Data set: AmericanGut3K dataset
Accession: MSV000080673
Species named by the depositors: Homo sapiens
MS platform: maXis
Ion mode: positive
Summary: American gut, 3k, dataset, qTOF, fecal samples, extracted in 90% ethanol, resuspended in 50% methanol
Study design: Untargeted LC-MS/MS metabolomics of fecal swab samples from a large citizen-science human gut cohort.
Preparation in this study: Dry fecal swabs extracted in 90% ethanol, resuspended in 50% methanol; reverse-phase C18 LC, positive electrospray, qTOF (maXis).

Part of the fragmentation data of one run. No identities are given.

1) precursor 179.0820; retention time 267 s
Ion m/z  Abund
119.0477  0.46
140.9941  0.07
152.9689  0.05
154.9416  0.11
168.0540  0.10
179.0858  1.00

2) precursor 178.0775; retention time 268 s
Ion m/z  Abund
89.0157  0.11
119.0455  0.11
149.0142  0.10
167.9811  0.07
176.0544  0.06
178.0776  1.00

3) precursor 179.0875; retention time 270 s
Ion m/z  Abund
113.9654  0.08
119.0499  0.17
120.0552  0.12
121.0668  0.07
131.9763  0.10
144.8950  0.10
154.9413  0.15
172.1535  0.14
177.0693  0.08
179.0856  1.00

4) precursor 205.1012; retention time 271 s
Ion m/z  Abund
140.0369  0.07
161.0638  0.08
163.0894  0.08
172.9772  0.07
175.0836  0.10
189.0716  0.09
190.0709  0.08
202.0792  0.09
203.0810  0.12
205.0977  1.00

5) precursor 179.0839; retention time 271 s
Ion m/z  Abund
172.9807  0.07
177.0460  0.07
179.0831  1.00

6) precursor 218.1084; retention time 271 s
Ion m/z  Abund
90.9758  0.09
140.9948  0.07
201.0692  0.10
202.0771  0.14
203.0799  0.36
204.9462  0.10
207.0124  0.10
215.0937  0.16
216.0998  0.09
218.1053  1.00

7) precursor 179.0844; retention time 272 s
Ion m/z  Abund
84.9595  0.06
91.0548  0.05
119.0500  0.14
133.0616  0.06
176.0610  0.12
177.0264  0.04
177.0685  0.04
179.0860  1.00

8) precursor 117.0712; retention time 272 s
Ion m/z  Abund
74.9339  0.06
115.0550  0.23
117.0701  1.00

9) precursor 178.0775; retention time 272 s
Ion m/z  Abund
78.0059  0.04
89.0445  0.04
95.0836  0.05
119.0515  0.24
138.1066  0.05
152.0583  0.04
155.9373  0.06
158.9581  0.06
176.0612  0.07
178.0774  1.00

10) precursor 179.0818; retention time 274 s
Ion m/z  Abund
91.0526  0.28
109.0653  0.13
119.0482  0.21
147.0603  0.14
177.0700  0.07
179.0857  1.00

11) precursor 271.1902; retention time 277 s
Ion m/z  Abund
92.0488  0.61
122.1022  0.54
155.9838  0.83
156.0146  0.57
170.9736  1.00
198.9576  0.59
220.0234  0.65
252.0628  0.61
253.1111  0.70
253.1520  0.80

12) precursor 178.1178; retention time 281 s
Ion m/z  Abund
74.9272  0.29
86.9907  0.24
97.9919  0.27
102.9658  0.22
119.0485  1.00
136.0379  0.33
144.1861  0.24
159.0071  0.26
160.0119  0.31
172.9463  0.43
